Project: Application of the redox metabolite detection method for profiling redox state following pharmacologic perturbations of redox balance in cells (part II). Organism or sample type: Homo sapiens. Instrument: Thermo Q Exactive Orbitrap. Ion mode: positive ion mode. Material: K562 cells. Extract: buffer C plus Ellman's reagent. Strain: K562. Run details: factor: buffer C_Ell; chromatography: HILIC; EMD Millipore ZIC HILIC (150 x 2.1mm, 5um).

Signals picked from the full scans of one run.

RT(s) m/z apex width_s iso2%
366 645.033 2.5e5 17 -
366 156.051 2.4e5 13 -
366 166.107 2.0e5 13 -
366 420.223 1.8e5 15 -
366 105.037 1.7e5 17 -
366 129.139 1.5e5 43 -
366 252.997 1.5e5 74 -
366 158.068 1.5e5 17 -
366 488.357 1.3e5 37 -
366 150.107 1.2e5 15 -
366 198.104 1.2e5 22 -
366 373.143 1.2e5 17 -
366 117.057 1.1e5 19 -
366 74.024 9.0e4 15 -
366 444.332 7.6e4 11 -
366 561.302 6.8e4 11 -
368 159.092 9.2e5 19 -
368 160.108 6.8e5 13 -
368 144.081 5.6e5 19 -
368 118.065 5.5e5 17 -
368 249.061 5.4e5 19 -
368 151.058 4.8e5 17 -
368 132.081 3.8e5 19 -
368 87.026 3.7e5 17 -
368 299.118 2.6e5 17 -
368 188.061 2.2e5 11 -
368 238.116 2.1e5 15 -
368 106.049 2.0e5 17 -
368 189.067 1.7e5 15 -
368 109.063 1.5e5 15 -
368 143.073 1.5e5 17 -
368 448.363 1.4e5 32 -
368 130.065 1.4e5 22 -
368 372.065 1.4e5 28 -
368 374.062 1.3e5 28 -
368 145.170 1.3e5 22 -
368 111.092 1.3e5 45 -
368 234.982 1.1e5 22 -
368 139.050 1.0e5 22 -
368 142.065 9.0e4 11 -
368 300.201 8.9e4 22 -
368 134.031 8.6e4 15 -
368 85.028 8.4e4 15 -
368 97.991 8.2e4 22 -
368 383.217 7.5e4 13 -
368 416.001 7.5e4 11 -
368 112.087 7.2e4 11 -
368 162.112 6.9e4 9 -
368 111.055 6.6e4 15 -
368 115.021 6.6e4 11 -
368 211.043 6.3e4 11 -
370 170.060 2.9e5 19 -
370 431.168 2.4e5 15 -
370 151.055 2.1e5 17 -
370 206.094 1.9e5 11 -
370 105.056 1.8e5 15 -
370 509.217 1.7e5 13 -
370 89.107 1.5e5 87 -
370 203.139 1.4e5 15 -
370 388.190 1.4e5 15 -
370 399.250 1.1e5 19 -
370 416.184 1.0e5 15 -
370 733.554 9.6e4 22 -
370 157.170 6.9e4 9 -
370 254.089 5.8e4 11 -
372 168.077 4.1e5 26 -
372 178.086 3.0e5 15 -
372 190.078 2.0e5 9 -
372 340.267 1.7e5 26 -
372 215.131 1.7e5 22 -
372 431.384 1.6e5 28 -
372 162.998 1.5e5 35 -
372 174.998 1.4e5 13 -
372 185.064 1.4e5 11 -
372 159.065 1.4e5 19 -
372 464.373 1.1e5 17 -
372 358.233 1.1e5 28 -
372 177.113 1.0e5 13 -
372 208.118 9.6e4 19 -
372 188.176 8.8e4 19 -
372 460.269 7.8e4 15 -
375 138.055 7.4e5 19 -
375 150.077 5.3e5 15 -
375 709.196 4.7e5 24 -
375 601.334 2.7e5 19 -
375 569.985 1.1e5 13 -
375 232.042 8.1e4 9 -
375 244.129 7.9e4 11 -
375 344.228 6.8e4 9 -
375 163.075 6.8e4 9 -
375 101.107 5.4e4 11 -
377 385.255 8.9e4 15 -
377 226.025 7.9e4 17 -
377 282.103 7.6e4 11 -
377 126.055 6.7e4 9 -
377 357.087 6.3e4 11 -
379 184.060 3.8e5 13 -
379 264.155 3.3e5 9 -
379 202.071 2.9e5 13 -
379 182.190 1.7e5 22 -
379 199.063 1.4e5 15 -
379 158.165 1.3e5 28 -
379 270.217 1.2e5 26 -
379 165.051 1.2e5 13 -
379 435.123 9.7e4 11 -
379 100.050 5.2e4 9 -
381 131.053 1.0e6 6 -
381 257.053 6.0e5 11 -
381 423.187 5.9e5 11 -
381 459.169 3.7e5 9 -
381 174.014 3.2e5 15 -
381 198.087 2.3e5 17 -
381 201.087 1.6e5 19 -
381 227.102 1.6e5 99 -
381 303.056 1.5e5 9 -
381 186.087 1.4e5 17 -
381 610.183 7.4e4 15 -
383 262.128 8.8e5 11 -
383 413.141 7.0e5 15 -
383 255.108 6.5e5 9 -
383 244.092 6.2e5 15 -
383 245.149 5.4e5 11 -
383 204.044 4.1e5 30 -
383 392.057 3.7e5 11 -
383 346.110 3.5e5 9 -
383 230.113 3.1e5 11 -
383 710.199 2.2e5 19 -
383 181.053 2.0e5 11 -
383 677.241 1.7e5 13 -
383 172.152 1.2e5 59 -
383 316.188 9.2e4 11 -
383 87.044 7.2e4 9 -
385 404.961 1.2e6 9 -
385 600.074 7.4e5 9 -
385 397.013 6.9e5 6 -
385 371.192 6.8e5 9 -
385 112.050 6.6e5 13 -
385 776.965 6.4e5 11 -
385 244.079 6.0e5 17 -
385 171.076 6.0e5 9 -
385 253.129 4.7e5 13 -
385 132.054 4.7e5 9 -
385 208.063 4.3e5 9 -
385 172.060 3.8e5 13 -
385 120.065 3.5e5 13 -
385 170.117 3.3e5 17 -
385 375.031 3.1e5 9 -
385 251.069 2.9e5 6 -
385 131.047 2.8e5 9 -
385 217.118 2.7e5 11 -
385 413.008 2.6e5 9 -
385 203.103 2.5e5 30 -
385 174.076 2.5e5 9 -
385 144.065 2.4e5 15 -
385 196.097 2.3e5 9 -
385 237.087 2.1e5 9 -
385 367.149 2.0e5 9 -
385 86.060 1.6e5 13 -
385 284.160 1.6e5 30 -
385 72.565 1.6e5 9 -
385 161.092 1.6e5 15 -
385 164.092 1.4e5 9 -
385 327.166 1.3e5 13 -
385 445.978 1.3e5 13 -
385 90.055 1.2e5 13 -
385 341.181 1.1e5 15 -
385 187.071 9.2e4 17 -
385 209.023 9.1e4 9 -
385 147.076 8.6e4 11 -
385 156.065 8.5e4 11 -
385 154.086 7.8e4 59 -
385 74.097 7.7e4 9 -
385 170.165 6.5e4 11 -
385 358.199 5.7e4 17 -
385 170.129 5.3e4 13 -
387 190.107 1.2e6 15 -
387 168.011 6.1e5 9 -
387 176.037 5.8e5 9 -
387 159.076 4.1e5 13 -
387 115.123 3.5e5 84 -
387 143.081 2.7e5 11 -
387 186.076 2.2e5 43 -
387 559.997 2.0e5 9 -
387 319.136 2.0e5 9 -
387 806.940 2.0e5 13 -
387 285.082 1.9e5 11 -
387 266.074 1.8e5 19 -
387 307.064 1.5e5 9 -
387 158.027 1.5e5 9 -
387 201.123 1.3e5 11 -
387 175.108 1.2e5 9 -
387 229.154 1.1e5 76 -
387 128.071 1.1e5 26 -
387 440.267 1.1e5 50 -
387 225.098 1.0e5 13 -
387 166.107 9.4e4 37 -
387 129.066 9.1e4 11 -
387 168.065 9.0e4 33 -
387 150.112 9.0e4 48 -
387 236.072 8.3e4 11 -
387 169.133 8.0e4 50 -
387 142.086 7.7e4 20 -
387 205.131 6.7e4 9 -
387 174.128 5.7e4 26 -
390 119.016 8.4e5 11 -
390 410.969 3.9e5 15 -
390 391.026 2.2e5 9 -
390 136.043 1.3e5 11 -
390 224.113 1.3e5 22 -
390 167.081 1.0e5 11 -
390 179.107 9.8e4 69 -
390 385.255 7.6e4 9 -
392 106.050 4.7e5 11 -
392 222.097 2.0e5 52 -
392 258.108 1.5e5 11 -
392 240.142 1.2e5 48 -
392 83.060 1.1e5 43 -
392 153.091 8.5e4 28 -
392 149.117 6.5e4 9 -
394 227.064 7.8e5 17 -
394 339.264 7.7e5 41 -
394 284.196 6.6e5 39 -
394 192.024 2.9e5 11 -
394 431.384 1.7e5 41 -
394 157.133 1.6e5 74 -
394 448.363 1.6e5 37 -
394 121.040 1.5e5 17 -
394 250.139 1.5e5 13 -
394 339.344 1.5e5 82 -
394 159.149 1.2e5 72 -
394 170.081 1.1e5 17 -
394 337.030 1.1e5 43 -
394 347.036 1.1e5 11 -
394 188.092 1.0e5 15 -
394 243.037 8.5e4 11 -
394 444.331 7.0e4 22 -
394 185.165 6.8e4 43 -
394 174.992 6.0e4 39 -
394 100.076 5.9e4 28 -
394 156.065 5.6e4 13 -
394 101.107 5.6e4 9 -
394 144.138 5.5e4 20 -
394 278.202 5.3e4 9 -
394 212.143 5.0e4 9 -
394 290.268 5.0e4 15 -
396 188.055 4.7e5 15 -
396 383.399 1.7e5 26 -
396 464.373 1.2e5 26 -
396 227.175 9.8e4 39 -
396 250.079 8.2e4 11 -
396 172.133 7.7e4 24 -
396 212.105 5.4e4 11 -
396 836.585 5.4e4 15 -
396 147.092 5.3e4 13 -
398 243.060 7.5e5 17 -
398 145.072 2.7e5 13 -
398 374.062 1.2e5 24 -
398 133.072 1.2e5 17 -
398 372.065 1.1e5 33 -
398 285.200 1.1e5 35 -
398 560.470 1.0e5 20 -
398 111.055 7.9e4 30 -
398 191.055 7.7e4 9 -
398 267.154 6.8e4 13 -
398 460.269 6.4e4 13 -
398 170.970 6.3e4 9 -
398 209.153 5.5e4 20 -
398 160.060 5.4e4 13 -
398 325.038 4.9e4 9 -
401 203.139 7.5e5 13 -
401 205.104 5.7e5 13 -
401 152.057 5.2e5 15 -
401 90.091 2.6e5 20 -
401 102.128 2.6e5 106 -
401 245.076 1.7e5 20 -
401 162.112 1.5e5 17 -
401 228.083 1.5e5 15 -
401 74.024 1.1e5 15 -
401 160.097 9.8e4 20 -
401 118.123 8.3e4 20 -
401 217.154 7.9e4 17 -
401 74.060 6.9e4 22 -
401 209.055 6.9e4 11 -
401 283.032 6.7e4 17 -
401 210.061 6.3e4 15 -
401 195.995 5.4e4 9 -
401 364.136 5.3e4 13 -
401 173.092 5.3e4 9 -
401 245.058 4.8e4 11 -
403 267.058 1.0e6 20 -
403 160.017 4.2e5 15 -
403 174.039 2.5e5 41 -
403 213.084 2.1e5 15 -
403 340.267 1.7e5 26 -
403 217.068 1.7e5 24 -
403 214.118 9.3e4 15 -
403 128.953 5.7e4 11 -
403 415.210 5.5e4 20 -
403 358.295 4.9e4 15 -
405 261.144 8.0e5 17 -
405 165.066 2.6e5 13 -
405 295.128 2.1e5 15 -
405 198.124 1.2e5 24 -
405 190.071 1.0e5 9 -
405 358.233 9.1e4 35 -
405 436.341 7.8e4 22 -
405 237.108 7.1e4 17 -
407 194.102 2.1e5 28 -
407 128.107 5.0e4 15 -
407 167.037 5.0e4 9 -
409 280.150 2.1e5 13 -
409 248.076 1.3e5 20 -
409 196.044 1.2e5 26 -
409 194.067 1.1e5 11 -
409 235.169 1.1e5 61 -
409 304.248 7.5e4 24 -
409 228.123 7.3e4 15 -
409 146.045 6.3e4 9 -
409 158.117 6.1e4 15 -
409 446.070 6.0e4 13 -
409 253.179 5.5e4 9 -
409 123.117 5.2e4 13 -
411 216.030 9.8e5 20 -
411 187.108 8.5e5 20 -
411 204.030 6.7e5 13 -
411 158.027 2.9e5 22 -
411 288.203 2.1e5 26 -
411 216.049 1.7e5 13 -
411 226.012 1.3e5 13 -
411 283.116 1.2e5 9 -
411 103.050 9.8e4 15 -
411 220.118 8.1e4 26 -
411 203.052 7.0e4 15 -
411 244.118 6.8e4 26 -
411 149.060 6.6e4 33 -
411 220.004 6.6e4 9 -
411 575.129 6.6e4 13 -
411 261.242 6.0e4 37 -
411 244.129 5.9e4 15 -
411 283.175 5.1e4 15 -
411 257.149 4.8e4 11 -
414 273.048 8.5e5 13 -
414 282.083 6.5e5 15 -
414 356.217 6.0e5 15 -
414 118.082 5.6e5 13 -
414 352.171 4.2e5 13 -
414 176.037 3.6e5 24 -
414 146.027 3.3e5 26 -
414 411.285 3.1e5 15 -
414 786.599 2.6e5 15 -
414 235.092 2.0e5 13 -
414 144.102 2.0e5 15 -
414 314.138 1.8e5 13 -
414 219.174 1.6e5 74 -
414 357.176 1.4e5 15 -
414 238.086 1.4e5 15 -
414 118.052 1.4e5 9 -
414 746.604 1.3e5 17 -
414 298.096 1.3e5 46 -
414 762.591 1.3e5 22 -
414 118.094 1.1e5 11 -
414 540.320 1.1e5 7 -
414 294.054 1.1e5 41 -
414 468.161 1.1e5 9 -
414 455.420 9.6e4 11 -
414 220.133 8.7e4 13 -
414 789.617 8.7e4 9 -
414 758.566 8.0e4 15 -
414 218.138 8.0e4 20 -
414 733.555 8.0e4 11 -
414 620.436 7.4e4 28 -
414 383.217 7.3e4 26 -
414 265.179 6.9e4 35 -
414 238.180 6.7e4 26 -
414 73.078 5.4e4 9 -
416 77.091 5.0e5 13 -
416 162.050 4.4e5 13 -
416 119.083 2.7e5 15 -
416 195.051 2.0e5 22 -
416 278.123 1.3e5 15 -
416 238.012 1.2e5 24 -
416 374.213 1.1e5 11 -
416 222.108 1.1e5 15 -
416 155.081 1.0e5 11 -
416 98.984 9.9e4 43 -
416 234.185 9.0e4 41 -
416 734.567 8.6e4 17 -
416 161.165 7.8e4 15 -
416 664.460 7.7e4 30 -
416 500.296 7.5e4 11 -
416 123.097 7.4e4 9 -
416 344.227 7.4e4 33 -
416 706.535 7.4e4 13 -
416 193.133 7.0e4 20 -
416 301.111 6.9e4 9 -
416 230.175 6.4e4 17 -
416 101.060 5.6e4 9 -
418 244.094 1.1e6 13 -
418 214.032 3.9e5 15 -
418 175.023 2.6e5 11 -
